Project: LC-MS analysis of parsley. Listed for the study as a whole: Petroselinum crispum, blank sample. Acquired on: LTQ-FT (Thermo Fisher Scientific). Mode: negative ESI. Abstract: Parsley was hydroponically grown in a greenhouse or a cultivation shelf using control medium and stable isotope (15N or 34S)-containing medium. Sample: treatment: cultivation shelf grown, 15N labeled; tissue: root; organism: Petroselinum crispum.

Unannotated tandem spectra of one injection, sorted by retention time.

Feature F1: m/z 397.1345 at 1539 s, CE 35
| mass | Height |
| :-: | :-: |
| 136.9299 | 6.4 |
| 221.1972 | 8.0 |
| 223.1097 | 3.9 |
| 237.1465 | 8.4 |
| 307.0945 | 7.6 |
| 336.3506 | 4.4 |
| 339.1458 | 8.5 |
| 353.2437 | 100.0 |
| 381.2639 | 7.8 |

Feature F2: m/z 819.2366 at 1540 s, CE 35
| mass | Height |
| :-: | :-: |
| 299.2251 | 14.5 |
| 397.1552 | 100.0 |
| 467.3844 | 13.1 |
| 477.0577 | 16.2 |
| 511.4637 | 19.9 |
| 597.2269 | 85.4 |
| 657.9127 | 62.6 |
| 727.4648 | 11.7 |
| 801.4539 | 78.6 |
| 803.8679 | 60.4 |

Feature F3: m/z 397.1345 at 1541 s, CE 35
| mass | Height |
| :-: | :-: |
| 112.9819 | 26.5 |
| 128.9198 | 10.4 |
| 157.0442 | 21.8 |
| 161.0214 | 13.2 |
| 175.0408 | 46.0 |
| 221.1602 | 87.9 |
| 279.2242 | 14.7 |
| 335.1626 | 28.4 |
| 337.2321 | 67.4 |
| 379.2441 | 100.0 |

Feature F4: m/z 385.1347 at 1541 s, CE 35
| mass | Height |
| :-: | :-: |
| 339.2393 | 100.0 |

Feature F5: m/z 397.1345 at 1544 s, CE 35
| mass | Height |
| :-: | :-: |
| 112.8816 | 17.6 |
| 157.0571 | 19.0 |
| 161.0589 | 14.7 |
| 174.9688 | 30.8 |
| 221.0283 | 94.3 |
| 261.2480 | 6.1 |
| 317.3199 | 6.5 |
| 335.2662 | 34.8 |
| 337.1848 | 65.6 |
| 379.2129 | 100.0 |

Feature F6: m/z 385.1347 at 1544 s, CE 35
| mass | Height |
| :-: | :-: |
| 339.1679 | 100.0 |

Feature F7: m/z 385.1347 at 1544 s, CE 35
| mass | Height |
| :-: | :-: |
| 341.1265 | 100.0 |

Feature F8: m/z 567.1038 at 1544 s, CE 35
| mass | Height |
| :-: | :-: |
| 209.0790 | 8.8 |
| 224.9970 | 5.2 |
| 307.0353 | 8.7 |
| 325.0346 | 3.6 |
| 339.2122 | 100.0 |
| 381.2084 | 40.3 |
| 411.0948 | 7.4 |
| 453.2908 | 3.9 |

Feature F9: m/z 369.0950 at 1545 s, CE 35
| mass | Height |
| :-: | :-: |
| 161.0512 | 8.4 |
| 163.0084 | 20.5 |
| 207.1050 | 100.0 |
| 323.1418 | 4.2 |

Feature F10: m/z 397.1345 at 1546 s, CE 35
| mass | Height |
| :-: | :-: |
| 112.9029 | 28.0 |
| 156.9964 | 22.8 |
| 161.0671 | 22.4 |
| 175.0792 | 55.6 |
| 221.1055 | 97.6 |
| 233.2656 | 28.8 |
| 335.2871 | 30.4 |
| 337.1979 | 82.7 |
| 361.1769 | 18.1 |
| 379.3456 | 100.0 |

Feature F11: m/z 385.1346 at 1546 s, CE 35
| mass | Height |
| :-: | :-: |
| 339.1935 | 100.0 |

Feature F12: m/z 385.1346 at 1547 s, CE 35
| mass | Height |
| :-: | :-: |
| 341.1443 | 100.0 |

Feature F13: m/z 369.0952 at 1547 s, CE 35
| mass | Height |
| :-: | :-: |
| 161.1046 | 6.5 |
| 162.9581 | 14.9 |
| 207.0181 | 100.0 |

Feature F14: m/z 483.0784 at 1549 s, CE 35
| mass | Height |
| :-: | :-: |
| 199.0738 | 11.8 |
| 287.2150 | 11.1 |
| 361.2675 | 23.9 |
| 373.2155 | 66.6 |
| 405.1783 | 30.1 |
| 417.1785 | 70.8 |
| 421.0261 | 8.3 |
| 438.2775 | 16.1 |
| 439.2357 | 100.0 |
| 465.0523 | 23.5 |

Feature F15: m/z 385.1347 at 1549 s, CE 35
| mass | Height |
| :-: | :-: |
| 341.1534 | 100.0 |

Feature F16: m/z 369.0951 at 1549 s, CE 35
| mass | Height |
| :-: | :-: |
| 160.9836 | 7.7 |
| 162.9946 | 14.8 |
| 207.0179 | 100.0 |

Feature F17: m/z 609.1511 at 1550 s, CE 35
| mass | Height |
| :-: | :-: |
| 180.9214 | 10.7 |
| 213.1910 | 13.0 |
| 257.0522 | 66.1 |
| 274.3117 | 14.1 |
| 275.1849 | 100.0 |
| 333.1978 | 23.3 |
| 447.1628 | 33.3 |
| 479.3533 | 32.5 |
| 590.2275 | 8.2 |
| 591.2752 | 68.9 |

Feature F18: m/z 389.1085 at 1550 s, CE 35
| mass | Height |
| :-: | :-: |
| 113.0062 | 7.8 |
| 119.0683 | 12.5 |
| 183.1179 | 17.1 |
| 227.1388 | 17.6 |
| 303.1532 | 17.4 |
| 341.3127 | 15.7 |
| 342.3322 | 18.0 |
| 343.2754 | 100.0 |
| 345.2049 | 39.0 |
| 371.0290 | 57.7 |

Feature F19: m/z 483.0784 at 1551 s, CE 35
| mass | Height |
| :-: | :-: |
| 199.0896 | 12.9 |
| 287.2082 | 14.3 |
| 353.2118 | 9.6 |
| 361.1883 | 22.1 |
| 373.2256 | 72.6 |
| 405.2159 | 30.1 |
| 417.2209 | 79.8 |
| 438.3678 | 13.9 |
| 439.1469 | 100.0 |
| 465.0858 | 22.7 |

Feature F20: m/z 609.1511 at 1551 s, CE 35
| mass | Height |
| :-: | :-: |
| 213.1444 | 14.4 |
| 256.2778 | 8.2 |
| 257.0960 | 61.2 |
| 274.0852 | 8.5 |
| 275.1870 | 100.0 |
| 333.1881 | 24.2 |
| 447.1522 | 29.0 |
| 479.1472 | 45.9 |
| 590.6592 | 21.7 |
| 591.3820 | 64.0 |

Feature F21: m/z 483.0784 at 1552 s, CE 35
| mass | Height |
| :-: | :-: |
| 287.0959 | 11.4 |
| 353.1530 | 11.2 |
| 361.1947 | 18.2 |
| 373.2139 | 53.8 |
| 374.3151 | 12.9 |
| 405.1427 | 26.7 |
| 417.1703 | 72.6 |
| 439.1577 | 100.0 |
| 440.2891 | 16.5 |
| 465.0898 | 22.0 |

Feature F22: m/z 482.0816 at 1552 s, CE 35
| mass | Height |
| :-: | :-: |
| 352.0275 | 6.2 |
| 360.1268 | 19.3 |
| 372.2231 | 68.7 |
| 398.2224 | 8.7 |
| 404.1570 | 26.5 |
| 415.6593 | 8.8 |
| 416.3399 | 70.0 |
| 420.1802 | 6.1 |
| 438.0800 | 100.0 |
| 464.1135 | 17.5 |

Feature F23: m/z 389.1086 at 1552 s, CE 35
| mass | Height |
| :-: | :-: |
| 112.8949 | 27.0 |
| 119.0174 | 24.2 |
| 161.0447 | 13.0 |
| 227.1479 | 29.3 |
| 258.0550 | 12.8 |
| 273.1967 | 14.9 |
| 315.1482 | 13.3 |
| 343.2320 | 100.0 |
| 345.2235 | 54.4 |
| 371.0685 | 44.0 |

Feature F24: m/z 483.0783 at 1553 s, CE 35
| mass | Height |
| :-: | :-: |
| 287.1750 | 13.4 |
| 353.1273 | 12.0 |
| 361.2048 | 20.6 |
| 373.2226 | 59.0 |
| 405.1948 | 27.1 |
| 417.2239 | 71.2 |
| 418.2043 | 11.0 |
| 439.1395 | 100.0 |
| 440.2516 | 16.6 |
| 465.1062 | 21.9 |

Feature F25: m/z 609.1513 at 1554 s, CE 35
| mass | Height |
| :-: | :-: |
| 181.1052 | 13.0 |
| 213.0322 | 11.1 |
| 257.2612 | 54.3 |
| 274.1557 | 11.5 |
| 275.1759 | 100.0 |
| 333.0947 | 16.0 |
| 447.2635 | 28.0 |
| 479.2107 | 37.7 |
| 590.5363 | 16.1 |
| 591.2707 | 91.3 |

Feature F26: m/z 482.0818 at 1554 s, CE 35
| mass | Height |
| :-: | :-: |
| 286.1292 | 11.2 |
| 352.0788 | 8.1 |
| 360.1657 | 23.0 |
| 372.2678 | 60.9 |
| 398.2686 | 7.1 |
| 404.1652 | 23.3 |
| 416.2025 | 71.4 |
| 438.1452 | 100.0 |
| 448.1930 | 6.2 |
| 464.1264 | 21.8 |

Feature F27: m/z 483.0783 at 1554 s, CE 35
| mass | Height |
| :-: | :-: |
| 362.2201 | 18.1 |
| 373.2128 | 36.2 |
| 374.2474 | 40.0 |
| 406.2250 | 20.5 |
| 417.1926 | 37.5 |
| 418.2043 | 62.2 |
| 440.0506 | 100.0 |
| 441.2226 | 55.4 |
| 466.1339 | 20.6 |
| 467.1993 | 12.2 |

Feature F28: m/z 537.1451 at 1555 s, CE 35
| mass | Height |
| :-: | :-: |
| 166.9657 | 9.9 |
| 269.0318 | 5.1 |
| 329.1270 | 100.0 |
| 407.2110 | 6.4 |
| 427.1900 | 8.3 |
| 453.1356 | 5.8 |
| 471.1992 | 21.5 |
| 490.8074 | 47.8 |
| 493.2117 | 19.4 |
| 519.1245 | 24.4 |

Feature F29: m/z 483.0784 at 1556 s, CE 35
| mass | Height |
| :-: | :-: |
| 353.1971 | 13.5 |
| 361.1182 | 16.9 |
| 373.2003 | 63.6 |
| 374.3012 | 12.7 |
| 405.2555 | 24.4 |
| 417.1797 | 77.8 |
| 418.2355 | 12.8 |
| 439.1112 | 100.0 |
| 440.2151 | 21.5 |
| 465.0968 | 24.4 |

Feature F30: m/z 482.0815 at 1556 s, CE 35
| mass | Height |
| :-: | :-: |
| 286.1295 | 11.2 |
| 360.2484 | 24.1 |
| 371.6673 | 9.2 |
| 372.3224 | 54.1 |
| 398.2490 | 7.7 |
| 404.1875 | 32.2 |
| 416.1696 | 83.2 |
| 420.2137 | 9.4 |
| 438.1593 | 100.0 |
| 464.1945 | 21.0 |

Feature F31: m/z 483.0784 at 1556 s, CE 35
| mass | Height |
| :-: | :-: |
| 362.1837 | 20.1 |
| 373.2452 | 46.2 |
| 374.2261 | 53.9 |
| 406.1640 | 33.9 |
| 417.2283 | 41.1 |
| 418.1945 | 72.8 |
| 439.3317 | 16.6 |
| 440.1602 | 100.0 |
| 441.1256 | 63.6 |
| 466.1080 | 25.8 |

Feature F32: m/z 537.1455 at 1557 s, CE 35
| mass | Height |
| :-: | :-: |
| 167.0844 | 8.7 |
| 329.1388 | 100.0 |
| 407.1567 | 4.6 |
| 427.1158 | 7.5 |
| 431.0686 | 3.3 |
| 453.1222 | 3.5 |
| 471.0182 | 13.0 |
| 490.8952 | 42.5 |
| 493.1976 | 7.7 |
| 519.0853 | 12.5 |

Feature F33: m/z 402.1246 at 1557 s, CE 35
| mass | Height |
| :-: | :-: |
| 138.1591 | 14.3 |
| 293.8997 | 33.7 |
| 356.2131 | 34.0 |
| 357.3659 | 62.2 |
| 358.1656 | 16.9 |
| 359.1953 | 18.5 |
| 374.1392 | 83.2 |
| 381.3104 | 13.5 |
| 384.2465 | 100.0 |
| 393.3421 | 35.3 |

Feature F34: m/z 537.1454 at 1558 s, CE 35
| mass | Height |
| :-: | :-: |
| 166.9006 | 10.4 |
| 269.1168 | 9.0 |
| 329.0977 | 100.0 |
| 407.1165 | 6.0 |
| 427.0449 | 5.8 |
| 453.1154 | 9.6 |
| 471.1127 | 9.8 |
| 491.0405 | 46.1 |
| 493.2536 | 18.3 |
| 519.1967 | 21.5 |

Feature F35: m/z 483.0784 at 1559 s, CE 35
| mass | Height |
| :-: | :-: |
| 362.2364 | 18.7 |
| 373.2315 | 42.2 |
| 374.2325 | 46.0 |
| 406.1880 | 23.0 |
| 417.2279 | 37.4 |
| 418.2077 | 69.6 |
| 440.1460 | 100.0 |
| 441.2497 | 48.0 |
| 466.1552 | 22.9 |
| 467.1117 | 12.7 |

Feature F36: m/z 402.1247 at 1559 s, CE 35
| mass | Height |
| :-: | :-: |
| 233.9651 | 4.2 |
| 242.0023 | 11.9 |
| 356.1045 | 100.0 |
| 373.9208 | 14.1 |
| 384.0285 | 52.3 |

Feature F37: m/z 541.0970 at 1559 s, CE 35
| mass | Height |
| :-: | :-: |
| 256.9850 | 18.8 |
| 345.1805 | 25.7 |
| 377.1438 | 28.8 |
| 411.1388 | 20.3 |
| 439.3255 | 14.0 |
| 457.2806 | 34.0 |
| 475.1995 | 100.0 |
| 489.1432 | 21.9 |
| 507.1959 | 51.4 |
| 523.0875 | 84.8 |

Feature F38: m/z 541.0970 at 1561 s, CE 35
| mass | Height |
| :-: | :-: |
| 257.1788 | 15.9 |
| 345.3303 | 16.1 |
| 377.2226 | 33.1 |
| 387.1982 | 16.6 |
| 411.1573 | 24.0 |
| 457.2144 | 37.1 |
| 475.1917 | 100.0 |
| 489.2231 | 24.6 |
| 507.2162 | 50.2 |
| 523.2143 | 80.7 |

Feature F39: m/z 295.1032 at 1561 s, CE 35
| mass | Height |
| :-: | :-: |
| 88.9137 | 60.8 |
| 101.0114 | 64.8 |
| 112.9847 | 77.7 |
| 118.9103 | 100.0 |
| 131.0116 | 16.9 |
| 133.0164 | 27.5 |
| 142.9887 | 36.6 |
| 160.9618 | 25.5 |
| 178.9296 | 22.6 |
| 277.0518 | 10.0 |

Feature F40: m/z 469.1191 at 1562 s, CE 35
| mass | Height |
| :-: | :-: |
| 257.0425 | 3.5 |
| 339.2564 | 100.0 |
| 341.1022 | 4.9 |
| 384.8698 | 10.8 |
| 423.1195 | 99.8 |
| 425.2046 | 26.8 |
| 433.3343 | 3.9 |
| 451.2271 | 5.1 |

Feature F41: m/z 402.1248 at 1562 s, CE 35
| mass | Height |
| :-: | :-: |
| 197.1751 | 20.7 |
| 270.0001 | 12.4 |
| 288.3080 | 12.2 |
| 317.1997 | 46.7 |
| 339.7519 | 100.0 |
| 356.2191 | 83.2 |
| 357.8943 | 39.5 |
| 360.0524 | 63.5 |
| 364.0625 | 30.3 |
| 384.4285 | 15.1 |

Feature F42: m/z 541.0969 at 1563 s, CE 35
| mass | Height |
| :-: | :-: |
| 345.2959 | 21.8 |
| 377.1707 | 27.8 |
| 411.0291 | 33.0 |
| 457.2949 | 28.7 |
| 474.5685 | 18.0 |
| 475.2670 | 100.0 |
| 489.3010 | 20.8 |
| 507.3463 | 44.8 |
| 522.3779 | 17.4 |
| 523.1408 | 90.8 |

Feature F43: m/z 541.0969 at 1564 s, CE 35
| mass | Height |
| :-: | :-: |
| 346.2719 | 20.3 |
| 411.1066 | 21.2 |
| 458.2800 | 31.3 |
| 475.2611 | 46.9 |
| 476.3237 | 86.2 |
| 490.1534 | 21.7 |
| 507.2084 | 24.2 |
| 508.2455 | 50.1 |
| 523.1410 | 38.3 |
| 524.2609 | 100.0 |

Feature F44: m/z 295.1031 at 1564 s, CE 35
| mass | Height |
| :-: | :-: |
| 100.9371 | 48.0 |
| 113.0132 | 81.9 |
| 118.9159 | 100.0 |
| 125.0531 | 8.1 |
| 130.9373 | 26.0 |
| 133.0356 | 22.3 |
| 143.0319 | 57.6 |
| 149.0258 | 9.1 |
| 160.8981 | 18.4 |
| 178.9877 | 33.3 |

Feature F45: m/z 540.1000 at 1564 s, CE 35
| mass | Height |
| :-: | :-: |
| 256.0246 | 10.2 |
| 344.3129 | 14.9 |
| 376.2080 | 22.2 |
| 386.2590 | 13.1 |
| 410.3088 | 22.4 |
| 456.3032 | 41.7 |
| 474.2696 | 100.0 |
| 488.2348 | 24.2 |
| 506.2396 | 47.1 |
| 522.1504 | 88.6 |

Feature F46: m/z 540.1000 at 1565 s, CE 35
| mass | Height |
| :-: | :-: |
| 344.1961 | 21.9 |
| 376.0757 | 27.6 |
| 386.2169 | 16.5 |
| 410.2405 | 15.7 |
| 437.9033 | 9.9 |
| 456.2885 | 37.3 |
| 474.2721 | 92.6 |
| 488.1915 | 19.2 |
| 506.2887 | 46.9 |
| 522.1684 | 100.0 |

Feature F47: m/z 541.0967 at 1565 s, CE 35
| mass | Height |
| :-: | :-: |
| 377.1581 | 24.2 |
| 378.0883 | 23.7 |
| 458.2271 | 36.8 |
| 475.2863 | 45.0 |
| 476.2581 | 100.0 |
| 490.2209 | 23.7 |
| 507.2127 | 24.2 |
| 508.2659 | 50.0 |
| 523.1849 | 37.5 |
| 524.2353 | 90.6 |

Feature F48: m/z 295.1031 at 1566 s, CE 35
| mass | Height |
| :-: | :-: |
| 86.9170 | 8.9 |
| 100.9929 | 64.2 |
| 113.0077 | 100.0 |
| 119.0177 | 93.1 |
| 125.0414 | 11.5 |
| 130.9436 | 31.3 |
| 132.9983 | 34.4 |
| 142.9294 | 58.2 |
| 160.8432 | 14.5 |
| 179.0268 | 31.6 |

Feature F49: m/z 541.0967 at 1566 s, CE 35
| mass | Height |
| :-: | :-: |
| 345.1304 | 31.6 |
| 413.2045 | 31.5 |
| 457.0854 | 31.1 |
| 475.2275 | 69.5 |
| 476.2557 | 80.5 |
| 507.2608 | 32.3 |
| 508.2160 | 45.0 |
| 509.2433 | 36.7 |
| 524.1356 | 89.1 |
| 525.1292 | 100.0 |

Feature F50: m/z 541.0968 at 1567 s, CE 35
| mass | Height |
| :-: | :-: |
| 378.1094 | 18.4 |
| 412.1362 | 28.0 |
| 458.2880 | 32.8 |
| 475.2128 | 28.1 |
| 476.2421 | 89.0 |
| 490.2251 | 19.3 |
| 507.4368 | 15.8 |
| 508.2646 | 52.7 |
| 523.1639 | 18.0 |
| 524.1490 | 100.0 |

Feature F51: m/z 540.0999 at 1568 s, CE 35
| mass | Height |
| :-: | :-: |
| 344.1495 | 33.2 |
| 376.1418 | 24.6 |
| 386.2040 | 13.6 |
| 410.1048 | 17.7 |
| 438.2047 | 12.7 |
| 456.2269 | 37.1 |
| 474.2591 | 100.0 |
| 488.2651 | 20.8 |
| 506.2961 | 46.1 |
| 522.1862 | 68.8 |

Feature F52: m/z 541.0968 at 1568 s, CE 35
| mass | Height |
| :-: | :-: |
| 345.2363 | 31.6 |
| 413.2278 | 30.3 |
| 457.1361 | 34.9 |
| 458.2224 | 31.6 |
| 475.1553 | 90.6 |
| 476.1927 | 81.3 |
| 508.2067 | 45.3 |
| 509.1697 | 37.1 |
| 524.1628 | 100.0 |
| 525.2322 | 93.2 |

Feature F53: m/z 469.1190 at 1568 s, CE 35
| mass | Height |
| :-: | :-: |
| 307.1862 | 4.9 |
| 335.3565 | 5.3 |
| 339.2395 | 33.7 |
| 341.3692 | 13.5 |
| 381.1681 | 4.3 |
| 423.2065 | 100.0 |
| 424.4424 | 7.4 |
| 425.2411 | 35.1 |
| 427.1769 | 4.9 |
| 451.3803 | 21.1 |

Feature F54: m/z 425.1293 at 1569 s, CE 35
| mass | Height |
| :-: | :-: |
| 321.1938 | 17.3 |
| 365.1853 | 80.2 |
| 377.1169 | 3.0 |
| 379.1404 | 4.1 |
| 383.1674 | 100.0 |
| 407.1126 | 7.7 |

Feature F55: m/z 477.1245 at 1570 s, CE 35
| mass | Height |
| :-: | :-: |
| 174.9694 | 17.7 |
| 217.0827 | 17.0 |
| 277.1008 | 37.5 |
| 287.2188 | 15.6 |
| 301.1424 | 15.6 |
| 319.1517 | 22.9 |
| 337.2172 | 100.0 |
| 397.1803 | 23.6 |
| 417.2997 | 25.7 |
| 459.1626 | 61.1 |

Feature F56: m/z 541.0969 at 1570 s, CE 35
| mass | Height |
| :-: | :-: |
| 345.1755 | 30.0 |
| 413.1439 | 31.3 |
| 457.2197 | 34.7 |
| 475.2365 | 77.2 |
| 476.2335 | 70.6 |
| 477.3207 | 35.8 |
| 508.2122 | 43.4 |
| 509.1649 | 35.6 |
| 524.1454 | 88.2 |
| 525.1254 | 100.0 |

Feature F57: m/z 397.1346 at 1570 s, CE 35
| mass | Height |
| :-: | :-: |
| 112.9328 | 25.9 |
| 156.8689 | 33.8 |
| 174.8950 | 54.9 |
| 221.0758 | 94.3 |
| 222.1279 | 32.0 |
| 335.2357 | 28.5 |
| 337.1624 | 65.4 |
| 338.1766 | 39.3 |
| 379.2152 | 100.0 |
| 380.2389 | 55.9 |

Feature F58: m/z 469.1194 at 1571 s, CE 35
| mass | Height |
| :-: | :-: |
| 243.2111 | 7.7 |
| 289.0609 | 7.8 |
| 307.1788 | 6.0 |
| 339.3223 | 10.7 |
| 341.2056 | 17.2 |
| 423.1111 | 100.0 |
| 425.2035 | 36.4 |
| 427.0782 | 6.0 |
| 450.7169 | 6.4 |
| 451.3824 | 8.8 |

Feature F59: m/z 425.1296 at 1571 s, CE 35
| mass | Height |
| :-: | :-: |
| 157.0443 | 6.5 |
| 321.2009 | 14.9 |
| 365.2819 | 93.3 |
| 377.2473 | 4.9 |
| 379.2480 | 3.2 |
| 383.2659 | 100.0 |
| 389.2195 | 5.0 |
| 407.2231 | 20.8 |

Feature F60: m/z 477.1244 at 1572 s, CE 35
| mass | Height |
| :-: | :-: |
| 157.0454 | 16.3 |
| 174.9645 | 25.2 |
| 216.9999 | 32.4 |
| 277.1205 | 52.0 |
| 301.0732 | 22.9 |
| 319.0634 | 24.7 |
| 337.1537 | 100.0 |
| 417.1927 | 25.4 |
| 427.0816 | 15.0 |
| 459.2933 | 33.7 |

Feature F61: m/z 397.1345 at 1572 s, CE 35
| mass | Height |
| :-: | :-: |
| 112.9114 | 26.0 |
| 114.0066 | 22.8 |
| 156.8872 | 23.2 |
| 175.0757 | 38.0 |
| 175.9094 | 26.2 |
| 221.0947 | 46.6 |
| 222.1831 | 48.5 |
| 338.1713 | 70.0 |
| 379.3986 | 22.8 |
| 380.2714 | 100.0 |

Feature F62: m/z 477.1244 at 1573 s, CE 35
| mass | Height |
| :-: | :-: |
| 157.0426 | 19.9 |
| 175.0485 | 17.8 |
| 217.0202 | 27.7 |
| 277.0871 | 43.0 |
| 287.1386 | 10.5 |
| 301.1073 | 24.5 |
| 319.1866 | 31.4 |
| 337.1419 | 100.0 |
| 417.0775 | 19.6 |
| 459.1556 | 40.1 |

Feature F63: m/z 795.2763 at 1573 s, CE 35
| mass | Height |
| :-: | :-: |
| 397.2666 | 100.0 |

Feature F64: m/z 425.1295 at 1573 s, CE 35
| mass | Height |
| :-: | :-: |
| 156.8764 | 4.4 |
| 207.0975 | 4.7 |
| 309.2117 | 3.8 |
| 321.1632 | 14.7 |
| 365.2145 | 78.6 |
| 377.2678 | 9.5 |
| 383.1849 | 100.0 |
| 389.1580 | 9.1 |
| 407.1769 | 21.9 |

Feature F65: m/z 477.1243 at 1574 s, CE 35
| mass | Height |
| :-: | :-: |
| 157.0289 | 15.7 |
| 174.9646 | 15.1 |
| 217.1052 | 27.1 |
| 277.0951 | 34.0 |
| 287.0425 | 15.3 |
| 301.1568 | 18.2 |
| 319.1393 | 29.3 |
| 337.1174 | 100.0 |
| 416.9709 | 24.5 |
| 459.1581 | 30.6 |

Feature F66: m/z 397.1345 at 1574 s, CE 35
| mass | Height |
| :-: | :-: |
| 112.9411 | 21.0 |
| 156.9039 | 19.7 |
| 161.0379 | 25.8 |
| 174.8860 | 41.1 |
| 221.1671 | 59.7 |
| 222.1304 | 68.3 |
| 336.1951 | 25.8 |
| 338.1942 | 73.8 |
| 379.2594 | 36.6 |
| 380.3088 | 100.0 |

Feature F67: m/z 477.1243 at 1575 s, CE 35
| mass | Height |
| :-: | :-: |
| 157.0126 | 17.5 |
| 174.9738 | 20.1 |
| 217.1151 | 21.8 |
| 277.0405 | 54.9 |
| 287.2550 | 14.4 |
| 301.1258 | 11.8 |
| 319.1435 | 25.8 |
| 337.1531 | 100.0 |
| 417.2044 | 18.9 |
| 459.2399 | 26.0 |

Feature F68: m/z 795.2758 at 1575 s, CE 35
| mass | Height |
| :-: | :-: |
| 397.2581 | 100.0 |
| 453.1282 | 3.6 |
| 503.2313 | 4.2 |
| 673.6971 | 3.6 |

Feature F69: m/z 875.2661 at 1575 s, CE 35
| mass | Height |
| :-: | :-: |
| 306.2868 | 3.3 |
| 370.1525 | 8.1 |
| 397.4443 | 8.3 |
| 474.4702 | 15.4 |
| 477.2639 | 100.0 |
| 557.2629 | 5.5 |
| 713.1771 | 6.9 |
| 741.1610 | 3.0 |

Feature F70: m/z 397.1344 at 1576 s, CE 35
| mass | Height |
| :-: | :-: |
| 112.9716 | 25.1 |
| 129.0415 | 9.0 |
| 157.0240 | 28.7 |
| 161.0256 | 22.5 |
| 175.0095 | 30.5 |
| 221.1600 | 100.0 |
| 260.9471 | 7.8 |
| 335.1517 | 41.5 |
| 337.2339 | 59.6 |
| 379.2891 | 90.2 |

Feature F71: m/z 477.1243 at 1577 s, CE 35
| mass | Height |
| :-: | :-: |
| 156.9872 | 20.4 |
| 161.0077 | 12.4 |
| 175.0279 | 24.0 |
| 217.0048 | 25.4 |
| 277.1475 | 43.2 |
| 301.1279 | 13.2 |
| 319.0741 | 29.3 |
| 337.2264 | 100.0 |
| 417.2648 | 16.1 |
| 459.2782 | 36.2 |

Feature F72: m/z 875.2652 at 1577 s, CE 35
| mass | Height |
| :-: | :-: |
| 397.2864 | 11.6 |
| 454.9009 | 9.0 |
| 477.3284 | 100.0 |
| 531.2570 | 10.6 |
| 580.3151 | 3.2 |
| 727.2919 | 3.9 |
| 813.8349 | 5.5 |

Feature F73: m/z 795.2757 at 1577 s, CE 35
| mass | Height |
| :-: | :-: |
| 397.2561 | 100.0 |
| 477.4380 | 9.2 |
| 673.6464 | 3.1 |
| 707.3179 | 6.0 |
| 709.2266 | 4.4 |
| 733.3104 | 3.9 |
| 759.1257 | 5.6 |

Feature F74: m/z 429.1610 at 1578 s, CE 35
| mass | Height |
| :-: | :-: |
| 383.3029 | 100.0 |

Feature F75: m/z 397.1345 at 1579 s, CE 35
| mass | Height |
| :-: | :-: |
| 112.9636 | 13.9 |
| 156.9912 | 9.9 |
| 175.0774 | 25.6 |
| 221.1647 | 71.3 |
| 279.2539 | 5.8 |
| 317.2831 | 5.9 |
| 335.1772 | 12.4 |
| 337.1846 | 41.2 |
| 361.1815 | 9.0 |
| 379.2807 | 100.0 |

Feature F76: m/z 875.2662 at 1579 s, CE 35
| mass | Height |
| :-: | :-: |
| 477.2807 | 100.0 |
| 493.1217 | 4.5 |
| 593.4095 | 5.5 |
| 595.0618 | 7.6 |
| 622.1745 | 5.5 |
| 660.3088 | 16.7 |
| 713.2528 | 5.8 |
| 783.1813 | 13.4 |
| 831.3687 | 10.3 |
| 856.3172 | 13.0 |

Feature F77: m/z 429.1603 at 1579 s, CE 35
| mass | Height |
| :-: | :-: |
| 383.2163 | 100.0 |

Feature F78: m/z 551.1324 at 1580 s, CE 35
| mass | Height |
| :-: | :-: |
| 171.0211 | 5.5 |
| 259.0829 | 4.1 |
| 333.1798 | 74.7 |
| 421.1580 | 100.0 |
| 533.3506 | 22.2 |

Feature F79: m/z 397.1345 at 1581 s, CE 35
| mass | Height |
| :-: | :-: |
| 112.8730 | 26.4 |
| 128.9603 | 10.0 |
| 156.9594 | 25.2 |
| 161.1324 | 19.2 |
| 174.9417 | 82.3 |
| 221.0412 | 100.0 |
| 261.1199 | 11.6 |
| 335.1769 | 29.1 |
| 337.1744 | 59.9 |
| 379.2563 | 96.2 |

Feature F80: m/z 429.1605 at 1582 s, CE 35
| mass | Height |
| :-: | :-: |
| 383.2250 | 100.0 |

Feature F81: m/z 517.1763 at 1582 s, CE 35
| mass | Height |
| :-: | :-: |
| 221.2733 | 14.7 |
| 322.9951 | 14.8 |
| 360.9656 | 12.7 |
| 384.9544 | 13.7 |
| 421.4596 | 12.4 |
| 453.8793 | 19.5 |
| 471.2698 | 100.0 |
| 473.3047 | 20.2 |
| 493.3101 | 12.8 |
| 499.3021 | 38.6 |

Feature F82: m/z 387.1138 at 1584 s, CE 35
| mass | Height |
| :-: | :-: |
| 341.1258 | 100.0 |

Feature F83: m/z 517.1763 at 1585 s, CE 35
| mass | Height |
| :-: | :-: |
| 220.8555 | 5.3 |
| 319.9363 | 5.0 |
| 341.2416 | 3.3 |
| 353.2772 | 4.1 |
| 355.8495 | 3.1 |
| 433.3373 | 3.0 |
| 455.1381 | 7.1 |
| 471.2977 | 100.0 |
| 481.0791 | 3.8 |
| 499.4111 | 4.3 |

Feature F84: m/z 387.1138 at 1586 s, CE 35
| mass | Height |
| :-: | :-: |
| 341.2143 | 100.0 |

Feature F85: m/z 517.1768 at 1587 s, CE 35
| mass | Height |
| :-: | :-: |
| 265.0585 | 20.8 |
| 291.0959 | 13.4 |
| 309.0449 | 18.2 |
| 381.1793 | 12.3 |
| 397.1086 | 23.6 |
| 425.0099 | 14.6 |
| 458.1638 | 10.7 |
| 471.2994 | 100.0 |
| 472.8754 | 19.1 |
| 499.3358 | 26.3 |

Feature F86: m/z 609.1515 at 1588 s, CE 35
| mass | Height |
| :-: | :-: |
| 180.9687 | 12.1 |
| 213.0904 | 22.9 |
| 257.1440 | 83.4 |
| 274.2538 | 14.2 |
| 275.0910 | 100.0 |
| 333.1771 | 24.5 |
| 447.1107 | 22.4 |
| 479.2225 | 40.8 |
| 565.4225 | 12.3 |
| 591.2203 | 82.8 |

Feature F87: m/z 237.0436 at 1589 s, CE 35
| mass | Height |
| :-: | :-: |
| 136.8906 | 100.0 |

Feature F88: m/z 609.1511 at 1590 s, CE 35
| mass | Height |
| :-: | :-: |
| 181.0763 | 8.5 |
| 213.1442 | 8.2 |
| 257.1632 | 55.6 |
| 275.1920 | 100.0 |
| 333.1749 | 23.1 |
| 381.2418 | 7.2 |
| 447.2228 | 11.0 |
| 479.1866 | 20.8 |
| 590.3611 | 7.7 |
| 591.3027 | 53.2 |

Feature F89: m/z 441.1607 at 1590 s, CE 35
| mass | Height |
| :-: | :-: |
| 311.2221 | 4.0 |
| 395.2003 | 100.0 |
| 397.1422 | 5.5 |
| 423.2891 | 4.0 |

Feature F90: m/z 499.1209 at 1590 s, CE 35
| mass | Height |
| :-: | :-: |
| 399.0682 | 4.2 |
| 455.2159 | 100.0 |
| 481.2855 | 3.1 |

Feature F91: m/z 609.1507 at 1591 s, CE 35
| mass | Height |
| :-: | :-: |
| 257.1874 | 48.4 |
| 275.1321 | 100.0 |
| 381.1833 | 12.1 |
| 447.1269 | 26.4 |
| 478.1170 | 9.3 |
| 479.2545 | 42.8 |
| 509.1237 | 8.6 |
| 565.1489 | 10.5 |
| 590.6431 | 17.6 |
| 591.3166 | 73.2 |

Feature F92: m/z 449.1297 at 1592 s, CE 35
| mass | Height |
| :-: | :-: |
| 154.8558 | 6.7 |
| 176.8809 | 4.1 |
| 297.2170 | 3.6 |
| 298.9760 | 4.6 |
| 357.2337 | 3.6 |
| 361.2283 | 9.4 |
| 403.2680 | 100.0 |
| 405.1895 | 9.5 |
| 431.2542 | 15.7 |

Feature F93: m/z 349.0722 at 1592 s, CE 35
| mass | Height |
| :-: | :-: |
| 118.8684 | 8.9 |
| 124.9689 | 41.3 |
| 161.0287 | 6.9 |
| 168.9079 | 100.0 |
| 179.0309 | 29.4 |
| 215.0269 | 5.3 |
| 216.0051 | 11.0 |
| 303.1906 | 21.4 |
| 305.0950 | 5.4 |
| 331.1668 | 12.9 |

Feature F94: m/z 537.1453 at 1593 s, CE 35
| mass | Height |
| :-: | :-: |
| 167.0029 | 11.7 |
| 239.0343 | 5.5 |
| 269.2092 | 19.4 |
| 329.1315 | 100.0 |
| 370.4502 | 5.7 |
| 430.0445 | 4.1 |
| 430.8425 | 5.5 |
| 490.8514 | 53.0 |
| 501.3348 | 8.0 |
| 519.1432 | 14.1 |

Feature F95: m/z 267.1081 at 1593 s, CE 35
| mass | Height |
| :-: | :-: |
| 123.0365 | 4.4 |
| 135.0323 | 4.0 |
| 179.0061 | 11.2 |
| 207.1893 | 13.3 |
| 220.9929 | 100.0 |
| 222.9965 | 37.9 |
| 239.1942 | 6.2 |
| 249.1765 | 13.9 |
| 250.9867 | 4.2 |

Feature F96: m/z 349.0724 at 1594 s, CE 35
| mass | Height |
| :-: | :-: |
| 118.9832 | 8.1 |
| 125.0536 | 37.8 |
| 143.0298 | 8.9 |
| 160.9667 | 10.7 |
| 168.9153 | 100.0 |
| 178.9730 | 25.7 |
| 215.0918 | 6.0 |
| 216.1346 | 7.1 |
| 303.1944 | 14.6 |
| 305.0956 | 11.4 |

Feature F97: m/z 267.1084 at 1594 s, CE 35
| mass | Height |
| :-: | :-: |
| 131.0083 | 4.9 |
| 133.0249 | 7.2 |
| 160.8066 | 3.7 |
| 204.9906 | 3.3 |
| 207.8248 | 3.6 |
| 221.1112 | 100.0 |
| 223.1622 | 16.2 |
| 239.1739 | 4.4 |
| 249.2419 | 11.7 |

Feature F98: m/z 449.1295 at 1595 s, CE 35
| mass | Height |
| :-: | :-: |
| 253.1141 | 6.8 |
| 271.0410 | 4.9 |
| 315.0580 | 4.5 |
| 360.1641 | 6.0 |
| 361.1437 | 15.1 |
| 365.2261 | 4.8 |
| 403.2698 | 100.0 |
| 405.1917 | 8.3 |
| 413.3371 | 6.4 |
| 431.3038 | 4.6 |

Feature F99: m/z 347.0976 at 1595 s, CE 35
| mass | Height |
| :-: | :-: |
| 214.9774 | 74.1 |
| 301.0585 | 100.0 |
| 329.0040 | 6.9 |

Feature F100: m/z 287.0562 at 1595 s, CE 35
| mass | Height |
| :-: | :-: |
| 154.1741 | 4.2 |
| 154.9704 | 100.0 |
